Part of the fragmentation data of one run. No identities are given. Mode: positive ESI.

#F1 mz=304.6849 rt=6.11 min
# M/Z | Abund
97.098 | 619
111.119 | 999
113.054 | 419
143.996 | 539
148.962 | 579
172.972 | 440
173.973 | 819
180.105 | 539
195.068 | 479
209.893 | 380
228.150 | 360
243.119 | 599
254.900 | 539
257.893 | 399
262.879 | 320
271.166 | 679
275.900 | 539
282.889 | 500
285.186 | 619
288.200 | 459
291.177 | 659
299.895 | 320
303.138 | 759

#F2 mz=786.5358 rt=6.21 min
# M/Z | Abund
87.038 | 51
99.088 | 45
165.948 | 51
186.122 | 45
215.156 | 90
244.155 | 47
279.193 | 55
293.210 | 43
294.243 | 49
303.209 | 55
309.230 | 74
331.725 | 53
337.095 | 59
337.236 | 67
340.248 | 100
365.136 | 80
543.379 | 59
634.443 | 45
760.662 | 45
766.446 | 49
767.147 | 47
783.527 | 125
783.592 | 86
783.884 | 221
784.214 | 108
784.553 | 143
784.863 | 55
786.541 | 999

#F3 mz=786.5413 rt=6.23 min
# M/Z | Abund
101.093 | 44
139.045 | 43
173.119 | 40
175.136 | 43
206.136 | 40
214.137 | 53
226.164 | 49
265.123 | 41
298.180 | 37
348.961 | 63
355.290 | 37
365.141 | 128
389.263 | 50
429.286 | 41
439.073 | 50
445.273 | 44
447.298 | 37
447.322 | 40
472.905 | 40
488.317 | 58
621.417 | 95
718.931 | 46
725.983 | 53
740.537 | 40
783.547 | 86
784.050 | 46
784.200 | 50
786.542 | 999

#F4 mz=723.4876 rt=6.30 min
# M/Z | Abund
108.083 | 74
111.076 | 57
117.084 | 153
159.139 | 59
166.125 | 106
175.133 | 139
204.146 | 98
233.172 | 180
291.213 | 80
311.819 | 67
347.187 | 57
356.274 | 100
439.193 | 137
495.271 | 349
496.294 | 63
543.792 | 78
551.324 | 306
552.336 | 192
607.392 | 447
608.395 | 102
609.388 | 69
662.984 | 69
663.451 | 999
663.529 | 76
664.460 | 466
675.451 | 61
685.435 | 390
691.459 | 63

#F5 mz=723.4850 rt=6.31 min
# M/Z | Abund
117.088 | 91
233.176 | 80
383.149 | 55
439.200 | 165
440.208 | 74
495.263 | 395
496.271 | 111
551.327 | 379
552.323 | 48
607.397 | 409
608.386 | 201
663.455 | 999
664.456 | 500
665.468 | 48
685.441 | 271
686.449 | 83

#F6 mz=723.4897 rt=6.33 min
# M/Z | Abund
175.130 | 92
439.198 | 67
495.268 | 279
496.272 | 52
551.329 | 264
552.330 | 85
607.389 | 462
608.389 | 214
663.456 | 999
664.459 | 433
665.460 | 158
685.434 | 323
686.436 | 111

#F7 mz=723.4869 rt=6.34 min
# M/Z | Abund
439.206 | 63
495.267 | 173
551.330 | 222
552.331 | 73
607.391 | 315
608.396 | 159
663.456 | 999
664.457 | 437
665.465 | 111
685.436 | 320
686.445 | 79

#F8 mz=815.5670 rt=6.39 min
# M/Z | Abund
124.079 | 55
147.051 | 57
149.076 | 64
190.900 | 55
277.212 | 55
302.716 | 66
337.108 | 66
339.267 | 70
343.130 | 55
358.290 | 66
364.167 | 72
374.248 | 66
382.206 | 62
383.178 | 109
408.191 | 68
409.277 | 115
410.153 | 60
418.295 | 62
426.803 | 102
633.428 | 55
665.547 | 85
724.086 | 75
736.975 | 60
763.015 | 79
809.019 | 60
812.535 | 119
813.077 | 134
815.561 | 999

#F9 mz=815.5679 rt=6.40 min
# M/Z | Abund
99.079 | 79
107.065 | 70
137.110 | 130
159.133 | 70
215.143 | 87
215.181 | 106
285.008 | 73
300.064 | 62
313.193 | 73
339.263 | 62
355.069 | 111
357.278 | 114
365.141 | 73
371.097 | 79
503.108 | 184
504.095 | 103
506.872 | 68
562.377 | 89
575.083 | 65
604.419 | 65
608.310 | 89
630.573 | 84
747.925 | 65
793.942 | 62
796.965 | 70
812.078 | 103
813.580 | 81
815.562 | 999

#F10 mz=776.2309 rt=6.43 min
# M/Z | Abund
167.051 | 100
175.134 | 77
223.064 | 367
225.044 | 146
266.993 | 75
285.006 | 186
297.086 | 120
299.062 | 282
300.060 | 123
301.060 | 77
355.070 | 496
356.070 | 367
357.060 | 73
359.027 | 197
360.023 | 82
361.031 | 80
371.103 | 999
372.103 | 282
373.099 | 215
429.094 | 319
430.093 | 154
431.095 | 132
445.120 | 401
446.120 | 129
447.115 | 77
503.115 | 139
742.201 | 57
776.225 | 91

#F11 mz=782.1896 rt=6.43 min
# M/Z | Abund
117.090 | 203
124.084 | 136
175.131 | 280
188.102 | 97
225.038 | 118
233.176 | 165
239.100 | 130
287.002 | 180
299.081 | 277
300.058 | 141
301.057 | 144
341.027 | 141
355.069 | 589
356.070 | 97
357.060 | 136
359.034 | 186
361.020 | 153
371.099 | 136
372.102 | 445
373.097 | 339
374.096 | 327
425.314 | 97
431.091 | 209
432.101 | 112
446.124 | 121
447.121 | 274
453.244 | 130
782.185 | 999

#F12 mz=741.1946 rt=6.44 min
# M/Z | Abund
108.086 | 95
149.042 | 186
167.055 | 129
175.122 | 80
225.044 | 102
239.092 | 192
281.054 | 147
285.010 | 88
295.106 | 108
299.060 | 999
300.063 | 130
301.064 | 108
345.979 | 80
355.071 | 324
356.073 | 136
357.068 | 75
359.029 | 410
360.023 | 67
362.038 | 64
415.034 | 218
417.031 | 121
429.093 | 499
430.088 | 199
431.089 | 124
503.109 | 436
504.111 | 245
505.110 | 269
506.103 | 76

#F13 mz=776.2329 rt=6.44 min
# M/Z | Abund
223.059 | 285
224.057 | 140
225.047 | 268
227.043 | 117
265.022 | 123
281.050 | 240
285.009 | 160
297.083 | 348
299.061 | 440
300.064 | 183
355.068 | 999
356.073 | 291
357.067 | 140
358.069 | 203
359.018 | 211
371.066 | 157
371.102 | 902
372.104 | 337
373.110 | 157
429.087 | 254
430.099 | 111
439.197 | 111
445.126 | 280
446.126 | 294
496.364 | 148
503.110 | 220
505.110 | 117
776.236 | 117

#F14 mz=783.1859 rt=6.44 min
# M/Z | Abund
117.085 | 69
124.086 | 128
135.051 | 69
168.124 | 83
174.128 | 77
175.130 | 144
181.057 | 88
192.981 | 69
225.042 | 96
241.976 | 83
300.090 | 99
337.106 | 67
357.062 | 75
358.083 | 67
361.994 | 75
371.103 | 93
374.097 | 101
375.072 | 75
425.305 | 91
431.116 | 91
547.837 | 72
568.745 | 69
663.459 | 83
779.562 | 85
779.599 | 117
781.194 | 999
781.489 | 69
783.188 | 837

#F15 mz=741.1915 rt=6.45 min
# M/Z | Abund
137.106 | 111
149.043 | 205
175.130 | 195
239.090 | 414
241.088 | 104
281.051 | 106
291.220 | 249
299.062 | 999
300.061 | 128
301.057 | 215
342.904 | 96
344.985 | 111
355.068 | 192
356.076 | 131
357.071 | 128
359.036 | 118
360.028 | 101
361.027 | 109
387.763 | 91
415.039 | 106
416.044 | 128
429.090 | 745
430.094 | 123
503.108 | 784
504.100 | 441
505.101 | 402
506.100 | 101
724.571 | 123

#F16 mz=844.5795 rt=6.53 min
# M/Z | Abund
82.016 | 65
155.102 | 58
162.907 | 44
182.091 | 38
262.252 | 60
271.194 | 40
295.143 | 40
299.113 | 85
311.019 | 40
318.877 | 38
355.084 | 53
429.278 | 45
547.434 | 51
621.443 | 45
679.446 | 36
685.298 | 42
695.078 | 40
717.456 | 45
719.476 | 40
737.159 | 54
758.092 | 36
777.205 | 47
807.266 | 53
817.582 | 44
842.113 | 112
842.603 | 112
842.797 | 47
844.577 | 999

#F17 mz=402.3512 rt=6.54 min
# M/Z | Abund
95.049 | 90
96.096 | 60
105.027 | 75
117.957 | 80
133.980 | 92
136.052 | 57
137.056 | 287
138.064 | 170
146.966 | 57
150.064 | 57
163.077 | 222
177.093 | 110
178.092 | 95
178.987 | 52
185.027 | 65
197.064 | 72
300.995 | 60
327.304 | 60
358.008 | 85
367.998 | 115
368.099 | 72
368.887 | 60
377.998 | 277
378.043 | 60
379.002 | 180
381.420 | 57
387.002 | 72
402.350 | 999

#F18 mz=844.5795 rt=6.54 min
# M/Z | Abund
81.028 | 77
183.104 | 59
186.120 | 79
187.126 | 79
195.100 | 47
207.140 | 54
227.024 | 59
244.168 | 90
250.251 | 43
310.160 | 47
328.900 | 47
331.239 | 52
387.013 | 47
452.727 | 56
461.999 | 47
527.359 | 54
563.372 | 68
564.384 | 47
679.470 | 72
694.959 | 47
760.120 | 54
760.810 | 52
768.257 | 45
799.363 | 54
833.579 | 45
838.666 | 59
842.603 | 174
844.581 | 999

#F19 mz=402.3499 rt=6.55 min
# M/Z | Abund
107.962 | 50
115.957 | 73
118.957 | 52
135.971 | 48
147.950 | 75
149.982 | 89
163.075 | 159
177.079 | 99
179.102 | 59
238.136 | 52
285.974 | 59
325.986 | 63
328.964 | 79
347.986 | 67
348.985 | 57
349.987 | 48
357.989 | 83
358.994 | 59
366.997 | 48
367.994 | 113
368.016 | 133
369.000 | 117
378.001 | 214
379.829 | 111
380.819 | 67
387.002 | 95
400.276 | 48
402.348 | 999

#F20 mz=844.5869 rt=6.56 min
# M/Z | Abund
137.103 | 62
174.085 | 69
175.086 | 60
201.973 | 56
215.143 | 66
244.170 | 62
252.146 | 54
293.209 | 56
293.929 | 50
301.004 | 48
302.801 | 64
319.188 | 54
337.100 | 91
447.256 | 60
447.289 | 127
475.102 | 69
485.470 | 46
610.708 | 58
677.513 | 50
736.509 | 50
741.566 | 64
752.326 | 66
784.214 | 64
821.762 | 52
833.600 | 106
842.098 | 104
842.804 | 50
844.584 | 999

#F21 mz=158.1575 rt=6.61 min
# M/Z | Abund
92.943 | 257
102.087 | 156
115.961 | 999
117.952 | 321
133.966 | 220
135.970 | 165

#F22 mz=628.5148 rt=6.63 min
# M/Z | Abund
101.093 | 50
106.045 | 160
133.083 | 55
148.067 | 48
171.139 | 66
211.145 | 50
251.238 | 52
269.087 | 62
299.057 | 57
300.191 | 57
311.137 | 52
323.258 | 50
351.874 | 52
356.283 | 999
357.271 | 57
367.168 | 57
374.289 | 176
494.996 | 68
543.004 | 98
549.799 | 55
584.796 | 57
589.522 | 73
597.962 | 57
609.525 | 50
625.032 | 178
625.427 | 68
626.034 | 66
626.347 | 50

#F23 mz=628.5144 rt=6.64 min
# M/Z | Abund
106.046 | 299
121.098 | 94
133.967 | 71
177.108 | 63
201.031 | 65
207.015 | 83
209.118 | 63
223.053 | 60
225.043 | 65
225.148 | 97
266.031 | 68
269.234 | 63
280.931 | 68
290.156 | 65
291.081 | 68
339.274 | 128
356.277 | 999
357.283 | 211
358.284 | 128
374.290 | 205
398.269 | 83
457.149 | 77
502.853 | 63
543.038 | 63
555.875 | 74
625.039 | 191
625.484 | 71
626.036 | 154

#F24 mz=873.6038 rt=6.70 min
# M/Z | Abund
157.120 | 88
238.013 | 58
292.259 | 73
331.727 | 79
333.229 | 58
337.105 | 118
366.140 | 58
369.242 | 67
388.208 | 58
432.977 | 64
460.236 | 67
507.338 | 70
527.357 | 73
528.024 | 79
530.999 | 88
535.985 | 67
555.022 | 97
659.893 | 61
679.368 | 61
709.432 | 58
714.511 | 67
737.519 | 91
793.478 | 64
813.068 | 64
870.083 | 61
871.635 | 176
871.832 | 64
873.603 | 999

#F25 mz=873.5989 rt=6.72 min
# M/Z | Abund
174.153 | 49
175.130 | 43
254.223 | 59
389.256 | 88
398.271 | 45
438.954 | 59
505.293 | 45
509.488 | 43
525.357 | 45
535.444 | 47
582.891 | 41
609.010 | 43
690.674 | 72
704.513 | 47
717.011 | 53
752.919 | 65
761.505 | 43
782.700 | 45
805.933 | 45
820.560 | 47
833.493 | 53
833.652 | 41
856.299 | 61
863.154 | 43
869.689 | 49
871.134 | 86
871.624 | 180
873.600 | 999

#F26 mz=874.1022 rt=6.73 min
# M/Z | Abund
81.027 | 46
169.075 | 79
186.125 | 79
215.151 | 75
281.044 | 59
303.115 | 59
360.253 | 53
390.260 | 55
447.289 | 99
448.299 | 55
503.100 | 48
507.713 | 44
551.518 | 55
574.952 | 61
679.476 | 105
715.533 | 70
716.206 | 55
737.498 | 46
749.027 | 44
760.805 | 55
812.063 | 46
824.987 | 48
853.292 | 48
855.290 | 44
870.819 | 46
871.762 | 77
872.124 | 99
874.106 | 999

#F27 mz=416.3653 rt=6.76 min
# M/Z | Abund
115.965 | 20
150.062 | 31
151.073 | 462
152.080 | 79
177.086 | 63
191.103 | 101
192.106 | 31
205.122 | 28
206.125 | 37
219.135 | 61
279.107 | 20
416.366 | 999

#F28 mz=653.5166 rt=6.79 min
# M/Z | Abund
83.088 | 80
107.047 | 85
137.105 | 93
251.236 | 237
277.099 | 70
281.271 | 75
284.895 | 77
304.977 | 75
308.257 | 472
309.256 | 77
310.263 | 150
326.286 | 132
330.258 | 116
337.104 | 999
337.254 | 137
338.106 | 354
339.274 | 85
341.162 | 88
355.262 | 212
356.277 | 145
373.270 | 142
374.275 | 83
395.290 | 111
413.307 | 214
417.138 | 70
561.559 | 72
635.032 | 83
637.528 | 90

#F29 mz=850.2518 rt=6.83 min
# M/Z | Abund
195.146 | 63
223.063 | 140
225.040 | 202
233.172 | 133
281.052 | 100
285.008 | 139
297.082 | 114
298.084 | 63
299.062 | 265
300.064 | 220
301.056 | 67
350.331 | 81
355.067 | 800
356.069 | 223
358.077 | 72
359.032 | 393
360.022 | 97
371.102 | 999
372.101 | 492
373.101 | 370
429.085 | 188
445.124 | 320
446.124 | 165
447.115 | 225
503.111 | 170
504.106 | 86
520.151 | 65
577.124 | 63

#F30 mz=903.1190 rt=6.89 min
# M/Z | Abund
117.091 | 96
215.148 | 115
225.041 | 70
244.158 | 104
255.029 | 62
394.429 | 98
521.302 | 53
563.366 | 73
565.435 | 62
621.439 | 68
623.433 | 59
678.481 | 65
679.928 | 59
691.917 | 73
731.941 | 56
769.613 | 68
788.529 | 98
814.180 | 65
818.874 | 62
829.298 | 53
834.508 | 79
836.809 | 73
843.326 | 62
865.322 | 79
891.630 | 59
900.139 | 104
900.657 | 183
903.127 | 999

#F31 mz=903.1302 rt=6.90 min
# M/Z | Abund
117.086 | 58
176.989 | 88
186.123 | 66
192.077 | 86
195.027 | 68
244.163 | 76
337.115 | 83
339.035 | 78
367.192 | 83
404.680 | 53
447.313 | 83
471.983 | 58
534.267 | 56
572.412 | 88
578.342 | 61
601.061 | 76
697.864 | 58
719.854 | 66
738.535 | 58
796.564 | 58
864.797 | 56
865.270 | 58
899.658 | 58
900.145 | 91
900.656 | 56
901.153 | 78
901.628 | 217
903.118 | 999

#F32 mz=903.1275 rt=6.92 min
# M/Z | Abund
177.109 | 59
241.115 | 62
297.092 | 59
302.213 | 56
313.194 | 65
349.768 | 152
368.949 | 56
445.329 | 56
487.326 | 93
535.488 | 85
562.362 | 54
623.202 | 59
679.454 | 87
691.067 | 56
705.462 | 68
771.992 | 71
803.553 | 59
822.561 | 59
836.993 | 85
858.866 | 62
859.015 | 65
860.959 | 71
874.104 | 59
899.169 | 65
900.134 | 186
900.615 | 68
901.155 | 102
903.131 | 999

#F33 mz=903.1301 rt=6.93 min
# M/Z | Abund
117.088 | 93
118.910 | 114
144.981 | 102
206.141 | 146
210.048 | 85
244.162 | 102
292.230 | 89
302.206 | 85
318.944 | 89
402.016 | 81
447.285 | 219
505.337 | 162
583.244 | 89
660.219 | 102
679.451 | 126
729.350 | 106
737.518 | 138
751.353 | 85
783.163 | 122
796.068 | 98
828.483 | 102
832.156 | 85
857.144 | 85
862.932 | 81
881.475 | 85
900.668 | 167
901.155 | 138
903.129 | 999

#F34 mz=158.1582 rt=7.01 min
# M/Z | Abund
115.959 | 476
117.963 | 650
133.968 | 999
135.969 | 270
143.967 | 444
151.985 | 460

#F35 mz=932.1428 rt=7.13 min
# M/Z | Abund
117.088 | 102
157.096 | 217
186.122 | 170
221.147 | 89
260.050 | 98
360.246 | 98
456.318 | 102
463.204 | 102
497.054 | 111
506.355 | 123
599.311 | 85
610.941 | 85
634.040 | 123
649.403 | 136
656.369 | 123
660.553 | 89
675.986 | 111
737.505 | 85
837.985 | 123
895.078 | 106
917.251 | 119
922.169 | 106
929.018 | 85
929.156 | 157
929.619 | 89
929.671 | 149
930.157 | 128
932.154 | 999

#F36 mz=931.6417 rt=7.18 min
# M/Z | Abund
177.002 | 39
177.117 | 69
186.121 | 138
213.048 | 47
215.160 | 54
273.183 | 49
278.183 | 59
302.208 | 111
451.022 | 47
456.824 | 64
510.337 | 49
561.391 | 47
564.790 | 44
584.480 | 54
611.156 | 49
739.503 | 94
763.563 | 47
806.755 | 108
818.981 | 47
851.049 | 47
853.623 | 54
872.997 | 49
875.555 | 59
893.634 | 76
928.367 | 44
929.105 | 49
929.165 | 337
931.646 | 999

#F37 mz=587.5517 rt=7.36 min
# M/Z | Abund
133.971 | 50
173.127 | 45
228.025 | 59
235.071 | 66
237.127 | 66
246.140 | 61
253.780 | 50
255.023 | 48
287.943 | 93
298.937 | 57
300.141 | 50
363.042 | 48
455.997 | 48
541.510 | 89
543.914 | 59
548.775 | 45
557.956 | 68
558.022 | 157
559.036 | 82
566.554 | 82
568.042 | 52
584.478 | 54
584.590 | 66
585.497 | 54
585.553 | 93
585.628 | 57
586.048 | 404
587.555 | 999

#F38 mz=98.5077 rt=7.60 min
# M/Z | Abund
77.996 | 72
87.000 | 973
95.007 | 81
96.005 | 999
97.006 | 159

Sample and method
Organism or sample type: Homo sapiens
Instrument: maXis
Material: feces
Clinical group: healthy
Title: DrugMetabolism
Repository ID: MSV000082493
